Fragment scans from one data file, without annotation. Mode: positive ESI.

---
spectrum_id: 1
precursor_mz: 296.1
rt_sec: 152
mz: [266.2,255.0,207.0,278.1,277.1,279.0,103.9,236.9,254.0,225.0,250.1,208.1,228.0,261.2,223.0,249.0,209.0,269.0,279.7,252.1,259.2,272.0]
I: [100.0,89.9,89.7,87.0,80.6,80.6,53.7,50.7,39.5,33.4,26.6,26.2,25.6,13.4,12.3,11.5,10.8,9.8,8.1,8.0,7.0,6.6]

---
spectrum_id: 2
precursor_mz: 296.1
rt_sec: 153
mz: [277.1,207.0,236.9,266.2,279.0,278.0,104.0,255.0,254.1,250.1,228.0,225.0,267.0,167.0,235.2,259.2,252.0,208.0,253.2,223.1,227.0,268.1]
I: [100.0,93.3,79.2,79.1,72.6,69.1,61.3,58.4,33.9,33.3,27.8,24.0,17.7,17.0,15.6,15.1,14.7,14.2,12.4,10.1,9.3,8.9]

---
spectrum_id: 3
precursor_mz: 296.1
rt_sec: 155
mz: [266.1,207.0,277.1,278.1,279.1,237.0,104.1,225.0,255.0,209.0,208.1,265.2,280.2,254.0,228.0,268.3,252.0,177.2,169.9,259.1,250.2,249.1]
I: [100.0,80.8,76.4,65.6,47.5,33.7,33.7,28.1,17.7,10.7,9.3,8.3,8.2,8.1,7.5,6.5,6.4,6.3,4.9,4.6,4.4,3.9]

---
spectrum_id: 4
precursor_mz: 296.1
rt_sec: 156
mz: [266.1,207.0,277.0,279.1,278.1,237.0,104.0,225.1,255.0,169.9,250.1,235.1,223.0,208.1,227.9,224.2,267.1,251.0,249.1,259.1,254.1,150.1]
I: [100.0,88.6,79.4,48.6,48.3,45.3,40.7,34.3,30.2,21.0,18.5,17.3,13.8,13.3,12.5,10.6,10.6,9.3,8.7,8.2,8.2,7.3]

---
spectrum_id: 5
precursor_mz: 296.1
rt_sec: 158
mz: [207.0,266.2,237.0,277.1,103.9,278.0,279.0,255.0,225.0,207.9,250.1,269.1,170.0,228.0,223.0,224.1,251.1,209.0,259.2,253.1,226.1,249.3]
I: [100.0,91.1,85.0,73.9,60.7,56.6,46.4,32.5,27.6,14.7,12.3,8.8,8.4,8.1,8.0,7.6,7.4,6.4,6.3,6.0,5.6,5.2]

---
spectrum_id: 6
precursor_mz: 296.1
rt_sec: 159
mz: [103.9,207.0,237.0,266.1,277.1,278.2,279.0,225.0,255.0,211.0,254.1,169.0,261.2,208.8]
I: [100.0,71.4,56.8,45.4,33.0,27.4,24.6,21.8,9.2,6.7,4.2,4.0,3.9,3.8]

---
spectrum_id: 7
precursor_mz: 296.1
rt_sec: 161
mz: [104.0,237.0,207.1,266.2,277.1,278.1,279.0,228.0,251.3,225.0,208.0,250.1,255.0]
I: [100.0,88.0,43.3,38.9,19.8,16.7,15.6,15.4,8.4,7.0,5.7,5.4,4.6]

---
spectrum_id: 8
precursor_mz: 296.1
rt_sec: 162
mz: [103.9,236.9,277.1,278.0,207.1,266.1,228.0,278.9,224.9,251.1,250.2,166.9,255.1,169.0,97.0,252.2,208.9,210.9,207.9,238.0,249.0,253.1]
I: [100.0,91.6,23.3,16.9,16.7,15.3,11.8,7.4,6.5,5.2,4.9,4.8,4.4,4.3,3.8,3.4,3.4,3.1,2.7,2.6,2.6,2.5]

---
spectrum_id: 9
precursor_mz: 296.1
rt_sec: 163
mz: [103.9,236.9,277.0,207.1,266.1,278.0,228.0,279.1,225.1,250.1,254.9,170.0,253.0,165.9,168.9,149.9,208.1,267.9,186.0,252.1,248.9]
I: [100.0,83.1,26.9,19.0,15.8,15.2,12.6,11.4,7.5,7.1,6.6,4.4,3.8,3.1,3.1,3.0,3.0,2.8,2.7,2.5,2.4]

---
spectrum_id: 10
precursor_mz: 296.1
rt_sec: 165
mz: [103.9,236.9,277.0,278.0,279.1,266.1,207.0,169.9,225.0,228.0,255.0,169.0,251.1,267.0,275.0,150.0,185.9,224.0,280.0]
I: [100.0,77.5,41.8,24.8,13.5,11.0,10.9,7.5,7.2,6.5,5.9,3.4,3.1,2.9,2.6,2.6,2.5,2.4,2.3]

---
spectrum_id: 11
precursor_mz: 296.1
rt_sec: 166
mz: [103.9,277.0,236.9,278.0,279.0,206.9,169.9,266.2,225.0,249.0,255.0,254.0,251.0,224.0,208.1,250.1,163.9,268.1,267.1,148.0,171.0,223.0]
I: [100.0,97.4,84.2,48.9,27.8,22.0,20.8,18.4,11.8,8.1,6.6,6.3,6.0,5.2,4.7,4.1,3.7,3.6,3.4,3.4,3.0,3.0]

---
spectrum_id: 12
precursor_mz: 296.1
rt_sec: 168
mz: [276.9,278.0,103.9,236.9,278.9,206.9,169.9,266.2,225.0,249.0,255.0,251.0,253.1,224.1,250.1,275.0,254.0,208.0,279.9,223.1,252.1,295.9]
I: [100.0,54.9,53.0,39.5,28.3,26.8,25.2,23.3,11.6,9.1,8.4,7.6,6.8,6.5,6.5,5.9,5.9,5.3,5.2,4.3,3.5,3.4]

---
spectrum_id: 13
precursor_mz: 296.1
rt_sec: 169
mz: [277.0,278.0,237.0,104.0,279.1,207.0,169.8,266.2,225.0,255.1,251.0,275.0,250.1,223.0,249.1,254.0,252.1,280.1,208.0,259.2,224.1,164.0]
I: [100.0,49.9,33.4,33.1,31.8,23.2,18.0,15.6,14.3,11.1,10.7,7.9,6.8,6.8,6.0,6.0,5.0,5.0,4.7,4.3,3.7,3.1]

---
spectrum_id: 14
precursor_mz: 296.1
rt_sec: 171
mz: [277.0,278.0,207.0,266.1,279.1,104.0,255.0,225.0,237.0,170.0,259.1,252.0,254.0,251.0,249.0,223.0,208.0,267.0,275.0,250.2,265.2,223.9]
I: [100.0,61.0,41.9,37.8,32.9,23.2,19.7,19.7,19.1,15.6,15.5,10.7,8.7,8.5,7.9,7.1,5.2,4.7,4.7,4.2,4.1,4.1]

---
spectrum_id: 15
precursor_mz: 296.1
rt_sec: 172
mz: [277.0,278.0,206.9,259.1,266.2,255.0,279.0,225.0,236.9,104.0,254.1,261.1,207.9,252.1,251.0,253.0,296.1,235.0,238.0,239.0,250.0,249.0]
I: [100.0,82.1,71.2,60.4,58.3,48.1,36.8,34.8,31.3,21.1,19.8,19.0,16.7,16.1,14.4,13.3,10.2,9.9,9.6,9.5,9.3,9.1]

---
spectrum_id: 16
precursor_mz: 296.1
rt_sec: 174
mz: [277.0,259.2,278.1,255.0,207.0,279.0,266.2,254.0,225.0,251.1,250.1,237.0,272.8,165.0,267.1,260.1,252.1,261.3,239.0,265.6,253.1,223.0]
I: [100.0,88.3,86.7,84.7,76.6,63.5,45.5,40.3,37.2,27.7,22.2,21.9,17.8,16.5,11.9,11.7,11.5,11.3,11.1,10.7,10.1,9.8]

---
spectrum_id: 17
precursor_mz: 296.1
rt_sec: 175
mz: [206.9,259.0,255.0,277.0,266.2,278.0,279.1,224.9,254.1,208.0,252.0,251.1,250.2,249.0,223.0,272.8,193.1,267.2,224.1,268.1,260.1,253.0]
I: [100.0,94.0,89.6,87.8,83.0,68.9,47.4,34.7,32.6,22.3,22.2,21.6,19.8,17.9,13.8,12.1,11.9,11.5,11.3,11.2,9.9,9.7]

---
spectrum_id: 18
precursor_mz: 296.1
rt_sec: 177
mz: [266.1,207.0,259.0,255.0,277.1,278.0,279.0,224.9,208.1,261.1,260.2,254.1,253.0,268.3,209.1,237.2,249.1,250.2,269.2,267.1,168.1,222.2]
I: [100.0,84.7,69.7,57.3,54.1,51.5,41.3,21.1,18.1,14.4,13.9,12.5,11.4,8.5,8.3,8.1,6.5,6.3,6.0,5.8,5.3,5.1]

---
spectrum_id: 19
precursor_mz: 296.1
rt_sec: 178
mz: [259.1,207.0,277.0,266.3,278.0,255.0,279.1,225.0,261.2,208.0,248.9,254.0,252.1,238.0,269.1,151.1,260.1,250.0,227.0,267.2,253.0,209.1]
I: [100.0,85.0,65.8,55.7,53.3,49.1,48.6,23.2,18.6,15.3,14.4,12.4,10.4,9.1,7.4,7.4,6.3,6.3,6.1,5.4,5.3,5.2]

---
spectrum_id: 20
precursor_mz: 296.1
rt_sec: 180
mz: [259.1,207.0,266.2,255.0,277.0,279.1,278.1,225.0,261.0,272.8,249.0,226.0,269.0,251.0,253.2,296.0,208.0,224.1,254.1,208.8,185.0,235.2]
I: [100.0,93.9,88.6,81.8,66.5,59.8,57.3,27.8,26.4,14.1,13.1,13.0,11.5,11.4,11.3,10.5,10.4,9.3,9.0,7.3,6.6,6.5]

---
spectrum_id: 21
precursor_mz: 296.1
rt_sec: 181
mz: [259.2,207.0,277.1,278.1,266.2,255.0,279.0,225.0,250.2,251.1,261.1,269.0,252.2,253.1,208.1,197.0,248.9,272.9,223.1,254.1,236.8,209.0]
I: [100.0,89.7,63.6,54.5,50.7,47.0,46.2,25.7,24.0,18.3,16.8,12.3,11.4,9.8,8.6,8.0,8.0,7.9,7.5,6.9,6.4,6.3]

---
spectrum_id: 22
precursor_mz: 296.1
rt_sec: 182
mz: [207.0,266.2,259.1,277.1,278.1,254.9,279.1,225.0,251.1,250.2,272.9,261.2,254.0,208.1,252.2,249.0,268.8,237.0,226.0,253.2,238.0,260.1]
I: [100.0,90.3,77.4,76.4,69.2,62.0,59.3,35.4,31.6,24.5,24.0,20.2,18.7,15.6,15.4,14.9,12.3,11.1,10.6,9.8,9.6,8.0]

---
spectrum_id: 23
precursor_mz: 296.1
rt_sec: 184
mz: [206.9,259.1,278.0,266.1,277.1,255.0,279.0,254.0,261.1,250.9,225.0,249.0,273.1,252.1,269.1,253.0,250.1,208.1,280.4,296.1,227.1,260.1]
I: [100.0,96.1,95.8,89.6,86.9,79.4,57.5,35.7,33.4,29.4,28.7,17.7,11.9,11.8,11.8,11.8,10.9,10.5,7.7,7.7,7.4,7.1]

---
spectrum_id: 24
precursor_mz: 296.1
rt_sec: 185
mz: [259.0,266.2,207.0,279.1,277.1,255.0,278.0,208.1,254.0,225.0,261.1,260.2,238.2,252.2,267.2,209.0,265.0,250.9,250.1,237.0,253.1,239.0]
I: [100.0,68.5,61.4,56.0,48.5,48.0,46.1,23.0,19.6,19.1,17.0,14.7,10.4,10.3,10.0,8.6,8.6,8.0,7.6,6.8,6.5,6.0]

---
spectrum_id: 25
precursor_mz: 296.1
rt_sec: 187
mz: [266.2,207.0,259.1,277.2,278.2,254.9,279.1,224.9,254.0,208.0,260.2,209.0,261.2,238.8,250.2,252.0,251.0,269.2,227.0,164.9,276.6,177.2]
I: [100.0,89.5,59.6,41.7,39.8,26.0,25.6,16.9,14.4,11.5,10.7,9.8,9.7,9.3,9.0,8.4,8.0,6.8,6.0,6.0,4.0,3.3]

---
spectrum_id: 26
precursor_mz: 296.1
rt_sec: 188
mz: [207.0,266.2,259.1,279.0,277.1,255.0,278.0,224.9,254.0,261.1,239.0,250.2,235.1,273.0,260.1,265.2,208.1,267.1,250.8,227.0,249.1,223.1]
I: [100.0,81.6,74.2,67.9,66.9,58.4,42.3,27.3,24.1,22.9,14.1,13.4,10.4,8.1,7.0,7.0,6.2,5.9,5.4,5.2,5.2,4.4]

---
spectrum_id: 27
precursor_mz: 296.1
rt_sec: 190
mz: [266.2,207.0,277.1,255.0,278.1,279.1,259.1,225.0,254.0,249.0,253.1,208.1,252.2,250.1,261.1,251.1,267.2,194.2,271.8,213.0,239.0,223.0]
I: [100.0,87.2,72.7,69.5,55.5,55.2,48.6,27.6,23.2,22.2,19.4,18.7,18.0,11.6,11.4,10.4,8.6,7.7,7.2,7.2,5.7,5.7]

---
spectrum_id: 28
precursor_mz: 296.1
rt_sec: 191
mz: [207.0,266.2,278.1,255.0,277.1,279.0,225.0,259.2,208.0,236.9,249.1,254.0,239.0,250.2,253.0,267.1,228.0,295.8,252.2,233.0,213.2,167.0]
I: [100.0,95.0,91.0,60.5,58.7,54.4,42.2,31.0,17.3,17.2,16.8,14.6,12.0,11.4,10.9,9.4,9.1,9.0,8.1,7.2,5.4,5.3]

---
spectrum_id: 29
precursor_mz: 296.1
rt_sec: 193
mz: [207.1,266.1,277.0,278.0,255.0,279.0,225.0,208.1,254.1,252.1,250.1,261.0,251.1,235.2,259.0,249.1,237.1,104.0,268.0,223.2,253.1,211.0]
I: [100.0,88.1,64.2,58.8,52.0,41.6,24.0,17.7,17.1,17.1,17.0,14.9,12.1,12.0,9.8,9.7,9.3,6.9,6.7,6.4,6.3,5.7]

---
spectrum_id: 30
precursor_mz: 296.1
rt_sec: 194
mz: [266.2,207.1,277.1,278.0,279.1,255.1,225.0,239.1,237.1,253.1,208.1,250.2,265.2,223.0,251.3,165.0,254.0,273.0,193.1,252.0,184.9,224.0]
I: [100.0,74.4,63.1,46.3,45.0,29.0,23.4,12.4,10.7,10.7,10.3,9.6,9.6,9.4,9.0,8.0,7.2,7.1,7.1,7.0,6.4,6.3]

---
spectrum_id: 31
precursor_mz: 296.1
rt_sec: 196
mz: [266.1,206.9,277.2,278.1,279.1,225.1,255.0,236.9,208.0,193.1,252.1,254.2,221.3,250.2,219.2,179.1,259.0,223.0,249.2,261.2,224.0,167.0]
I: [100.0,63.3,41.7,34.7,27.3,21.6,19.7,10.3,9.4,8.2,8.0,7.7,6.5,5.6,5.0,4.8,4.5,4.3,4.0,3.6,3.4,3.3]

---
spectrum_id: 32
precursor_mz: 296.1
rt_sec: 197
mz: [266.1,207.0,277.1,278.1,279.1,254.9,208.0,225.0,259.2,254.0,224.1,209.0,253.1,250.4,193.1,235.2,237.0,268.1,236.1,252.1,227.1,180.9]
I: [100.0,76.8,43.3,33.8,32.6,26.3,21.8,12.6,12.5,10.7,9.7,8.1,6.8,5.8,5.1,5.1,5.1,4.0,3.2,3.1,3.0,3.0]

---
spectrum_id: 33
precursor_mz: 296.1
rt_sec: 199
mz: [266.2,207.0,277.1,278.2,255.0,279.1,225.0,237.1,250.2,259.2,254.0,251.1,235.1,104.0,208.0,226.0,269.1,209.1,197.2,221.0,272.9,211.1]
I: [100.0,97.2,85.5,66.0,57.1,50.2,44.3,40.1,33.8,24.0,23.1,22.7,16.5,16.0,11.5,7.7,7.0,6.9,6.7,5.7,5.6,5.5]

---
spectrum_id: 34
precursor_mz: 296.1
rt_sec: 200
mz: [237.0,103.9,278.1,266.2,277.0,207.0,250.1,255.1,279.1,225.0,251.2,249.1,254.0,268.1,252.5,224.1,208.0,267.0,223.2,228.0,166.9,273.0]
I: [100.0,84.3,67.5,61.0,59.1,44.7,34.9,29.0,28.8,21.9,18.8,15.2,13.1,12.6,10.1,9.9,9.5,9.1,8.3,7.7,7.1,6.3]

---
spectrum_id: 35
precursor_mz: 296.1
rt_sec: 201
mz: [103.9,236.9,277.0,278.0,250.1,207.0,279.1,266.1,228.0,251.0,252.1,210.9,225.0,248.9,268.0,255.0,267.1,254.0,253.1,227.1,105.0]
I: [100.0,77.4,29.8,26.6,23.2,13.3,12.0,11.8,11.2,7.1,6.6,6.1,5.7,4.7,4.3,3.9,3.6,3.3,2.1,2.1,2.0]

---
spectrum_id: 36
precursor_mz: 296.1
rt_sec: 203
mz: [103.9,236.9,277.0,278.1,279.0,228.0,266.1,250.1,251.1,255.1,254.1,249.0,185.9]
I: [100.0,71.0,19.7,13.6,8.4,7.3,6.5,6.1,3.2,3.2,3.0,2.8,2.2]

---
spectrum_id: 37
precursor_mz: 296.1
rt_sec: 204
mz: [103.9,236.9,276.9,278.1,279.1,185.9,228.0,249.0,149.9,250.0,209.0,255.0,226.9,266.2,251.0,210.9,165.9,105.0,238.0,267.0,228.9,207.1]
I: [100.0,81.2,26.6,13.7,9.9,8.0,5.7,4.6,4.3,3.9,3.3,3.2,3.1,3.1,2.9,2.8,2.7,2.7,2.6,2.5,2.3,2.3]

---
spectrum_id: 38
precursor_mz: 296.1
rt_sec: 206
mz: [103.9,236.9,277.0,278.0,278.9,185.9,248.9,150.0,228.0,266.1,250.1,170.0,251.0,252.0]
I: [100.0,76.0,29.2,12.7,8.7,5.0,4.7,4.1,3.4,3.3,2.9,2.8,2.8,2.1]

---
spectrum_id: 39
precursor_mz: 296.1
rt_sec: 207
mz: [103.9,277.0,236.9,278.0,279.0,249.0,250.1,251.1,266.2,170.0,280.1,224.0,207.0,254.0,296.0,253.0,252.1,163.9,225.1,255.0]
I: [100.0,80.5,76.1,39.5,23.2,7.5,6.0,5.2,5.2,4.8,4.3,4.2,3.5,2.8,2.8,2.3,2.3,2.2,2.1,2.0]

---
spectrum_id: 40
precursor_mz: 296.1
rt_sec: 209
mz: [277.0,278.0,103.9,236.9,279.0,207.0,169.9,249.1,266.1,224.1,250.1,280.0,251.0,252.9,252.0,254.8]
I: [100.0,40.1,32.4,27.8,26.1,8.0,6.6,6.3,5.0,4.5,4.4,3.6,3.6,3.2,2.3,2.1]

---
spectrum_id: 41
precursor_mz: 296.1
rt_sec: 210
mz: [277.0,278.0,278.9,103.9,237.0,206.9,249.1,169.9,266.0,251.0,250.0,224.0,280.0,254.0,253.0,225.0,252.1,163.9,255.0,268.0]
I: [100.0,38.5,25.3,19.9,15.8,9.2,8.1,7.8,6.2,6.0,5.0,4.2,4.1,4.0,3.7,3.4,3.1,3.0,2.9,2.5]

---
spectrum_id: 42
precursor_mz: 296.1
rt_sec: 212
mz: [277.0,278.0,103.9,236.9,279.1,206.9,249.0,266.1,250.0,251.1,170.0,252.0,224.1,225.0,254.0,255.0,268.0,253.0,296.1,280.0,164.0,239.1]
I: [100.0,49.1,28.7,25.9,23.5,12.2,10.8,7.4,7.0,6.8,5.8,5.7,5.5,5.1,4.5,4.4,3.8,3.4,3.3,3.1,2.6,2.3]

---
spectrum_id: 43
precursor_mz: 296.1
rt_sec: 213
mz: [277.0,103.9,278.1,236.9,207.0,279.1,266.1,254.9,251.0,250.2,249.1,224.0,253.1,208.1,170.0,254.0,225.0,252.1,261.2]
I: [100.0,59.2,51.3,49.2,29.1,25.3,20.9,9.4,9.1,8.2,7.2,5.4,4.1,3.6,3.1,3.0,2.6,2.3,2.0]

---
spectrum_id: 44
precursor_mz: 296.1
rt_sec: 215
mz: [277.1,278.0,104.0,237.0,279.1,207.0,266.2,250.2,254.9,254.1,225.0,249.0,224.0,251.1,253.0,275.2,235.1,208.0,259.1,273.0,170.0,269.0]
I: [100.0,57.4,52.5,39.3,35.1,29.0,21.1,12.8,10.9,9.1,8.8,8.1,7.9,7.1,6.6,5.3,5.0,4.5,4.0,4.0,3.4,3.4]

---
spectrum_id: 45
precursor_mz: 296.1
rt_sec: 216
mz: [277.0,278.1,104.0,207.0,237.0,266.2,279.0,255.0,254.0,225.1,250.1,251.1,209.1,252.0,259.1,224.2,240.1,208.1,249.0,238.1,165.1,261.0]
I: [100.0,85.3,57.8,56.0,45.6,43.3,35.4,32.4,21.0,16.1,13.8,13.5,13.1,11.9,11.8,7.5,6.6,5.8,5.7,5.4,5.4,5.2]

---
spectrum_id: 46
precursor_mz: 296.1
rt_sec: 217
mz: [277.0,278.1,103.9,255.0,207.0,254.1,266.1,279.0,237.0,259.1,252.1,225.0,207.9,253.0,250.1,261.1,251.1,249.1,197.0,267.2,195.2,221.1]
I: [100.0,63.2,43.7,40.2,38.5,31.0,29.1,26.0,23.1,20.1,12.7,11.3,11.1,10.8,9.1,8.9,8.1,7.5,6.3,3.8,3.7,3.5]

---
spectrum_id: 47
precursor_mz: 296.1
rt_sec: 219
mz: [277.1,278.1,207.0,266.2,279.1,104.0,254.0,225.0,237.0,254.9,250.2,251.1,259.2,253.0,268.2,267.1,249.2,208.1,223.0,221.0,238.9,296.0]
I: [100.0,92.5,62.3,61.5,42.5,41.7,34.1,31.1,28.5,23.6,18.8,16.9,16.6,16.4,15.6,13.5,11.4,8.0,7.1,6.7,6.3,5.6]

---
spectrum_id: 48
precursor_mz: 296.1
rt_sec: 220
mz: [206.9,277.1,278.1,279.1,266.2,255.0,237.1,104.0,250.1,259.1,225.0,251.1,273.0,254.0,267.0,252.1,268.3,238.0,219.0,235.2,260.3,223.1]
I: [100.0,97.3,73.9,69.6,67.0,35.0,31.4,21.7,20.5,20.3,20.1,17.5,14.6,14.4,14.2,13.7,9.8,8.6,5.6,5.5,4.7,4.6]

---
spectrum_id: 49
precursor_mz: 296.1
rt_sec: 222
mz: [278.1,277.0,266.0,207.0,254.9,250.2,279.1,259.0,225.0,237.0,254.1,251.0,252.0,208.0,104.0,253.1,267.1,249.1,268.1,224.0,209.1,193.0]
I: [100.0,89.8,70.0,53.5,48.1,39.7,35.4,32.3,18.9,17.0,16.7,14.5,11.4,11.1,9.2,9.2,9.1,9.0,7.7,6.7,6.3,6.0]

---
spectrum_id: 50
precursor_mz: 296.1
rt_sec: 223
mz: [266.1,207.0,277.0,278.1,255.0,279.1,259.2,225.1,250.2,236.9,254.0,272.9,208.0,251.1,252.0,249.1,209.0,193.1,223.0,235.1,265.2,260.4]
I: [100.0,99.7,84.9,75.2,67.6,50.0,40.4,39.4,32.8,29.4,27.9,22.5,22.1,22.0,21.9,13.8,12.1,11.8,11.7,10.5,9.1,8.5]

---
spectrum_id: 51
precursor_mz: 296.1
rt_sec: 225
mz: [207.0,278.1,277.0,266.0,255.0,225.0,279.1,259.2,208.1,254.0,209.1,223.1,272.9,249.0,268.2,261.2,251.1,236.9,221.2,103.9,238.2,193.2]
I: [100.0,57.5,55.3,51.4,44.3,29.7,26.8,26.5,14.6,11.4,11.0,10.2,9.8,9.1,8.6,8.5,8.1,7.0,6.5,6.3,6.2,5.5]

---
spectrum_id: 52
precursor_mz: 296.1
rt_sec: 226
mz: [266.2,207.0,277.1,278.1,279.1,254.9,259.2,250.1,254.0,225.0,273.0,249.0,251.0,222.9,266.9,208.0,253.1,252.1,237.0,209.0,137.1,269.1]
I: [100.0,88.8,72.3,66.7,60.4,57.2,38.8,24.0,23.6,23.6,19.2,14.2,11.1,9.1,8.6,8.0,7.9,7.7,7.3,6.8,5.1,5.0]

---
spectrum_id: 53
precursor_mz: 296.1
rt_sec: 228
mz: [207.0,278.1,277.0,255.0,266.2,259.1,279.0,225.0,250.2,251.3,268.0,254.0,249.1,208.0,272.8,239.1,253.1,237.1,235.1,261.0,224.2,296.0]
I: [100.0,80.2,73.0,70.3,58.2,50.1,48.0,37.8,21.6,17.5,13.5,12.9,12.9,12.4,11.9,11.0,10.8,10.6,10.3,9.1,8.9,8.4]

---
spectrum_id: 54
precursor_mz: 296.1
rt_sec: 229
mz: [278.1,207.0,277.1,255.0,266.2,279.1,254.0,259.2,250.1,225.0,207.9,251.1,249.0,260.1,252.9,272.9,269.0,237.0,252.1,261.1,238.2,119.0]
I: [100.0,88.9,68.8,64.9,55.6,44.9,39.9,37.6,30.0,27.9,20.2,19.5,16.0,15.6,13.6,13.4,11.7,10.7,8.8,7.8,7.7,7.6]

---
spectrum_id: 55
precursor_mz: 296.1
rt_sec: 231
mz: [207.0,277.1,266.2,278.1,279.1,225.0,259.2,254.0,255.1,250.2,208.0,251.1,237.0,95.0,261.1,252.1,273.0,193.2,195.1,238.1,235.2,221.2]
I: [100.0,92.2,91.8,70.5,62.7,39.6,39.6,33.8,33.0,24.8,22.2,18.0,13.9,13.5,10.9,9.5,8.5,8.4,7.5,6.7,6.3,6.2]

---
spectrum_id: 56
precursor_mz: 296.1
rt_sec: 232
mz: [266.2,207.0,278.1,254.9,279.1,277.1,225.0,259.2,250.1,254.0,208.0,261.3,272.8,238.1,224.0,251.1,249.1,235.2,268.0,209.0,109.0,213.9]
I: [100.0,92.0,71.0,64.7,56.2,48.3,44.9,38.6,31.5,21.2,21.2,20.1,19.6,15.9,14.0,13.8,13.2,12.3,11.1,8.0,7.5,6.3]

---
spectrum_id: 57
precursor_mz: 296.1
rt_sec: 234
mz: [266.1,207.0,278.1,279.0,277.2,225.0,255.0,254.0,208.0,259.3,251.1,258.7,261.4,165.2,250.1,224.2,252.3,223.1,211.0,283.9,219.1,232.0]
I: [100.0,99.4,84.8,49.9,42.2,40.2,39.3,28.4,25.1,23.0,17.7,15.8,9.6,8.1,8.0,7.3,7.0,7.0,6.3,5.2,2.5,2.1]

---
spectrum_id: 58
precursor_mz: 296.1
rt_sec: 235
mz: [207.0,266.2,279.0,277.1,278.0,255.1,259.2,225.1,272.8,250.2,253.1,251.1,254.0,208.0,238.1,252.1,209.0,248.3,237.1,261.2,147.0,275.0]
I: [100.0,59.5,59.0,57.4,48.4,46.1,35.6,29.5,21.6,21.2,15.6,14.6,14.4,11.7,9.8,8.1,7.4,7.4,6.8,6.0,5.1,4.9]

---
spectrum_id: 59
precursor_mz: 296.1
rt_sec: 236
mz: [277.1,207.1,266.2,279.1,278.1,259.1,255.0,225.0,208.0,251.1,254.1,250.2,249.0,260.2,253.0,251.9,138.8,136.9,167.1,237.0,267.2,260.9]
I: [100.0,94.4,85.9,72.2,70.9,44.3,44.1,41.3,27.8,26.2,19.0,19.0,13.7,12.9,11.8,10.7,8.7,7.4,6.7,6.4,6.3,5.4]

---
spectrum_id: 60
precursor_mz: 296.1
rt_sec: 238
mz: [207.0,266.2,259.2,278.0,255.0,277.0,279.0,254.2,224.9,267.2,208.9,250.2,239.0,251.0,223.0,208.1,249.1,237.1,210.0,193.1,271.9,95.0]
I: [100.0,76.0,50.9,49.5,42.1,41.3,39.4,26.1,18.2,18.1,17.5,12.8,12.5,12.2,9.0,7.5,7.2,7.1,7.0,6.9,6.8,6.4]

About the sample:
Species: Mus musculus
MS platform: LTQ FT
Method: nanoDESI, ion trap MS2
Material: mouse embryo tissue
Data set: mouse embryo nanoDESI PNAS2013 -- raw Thermo files
Repository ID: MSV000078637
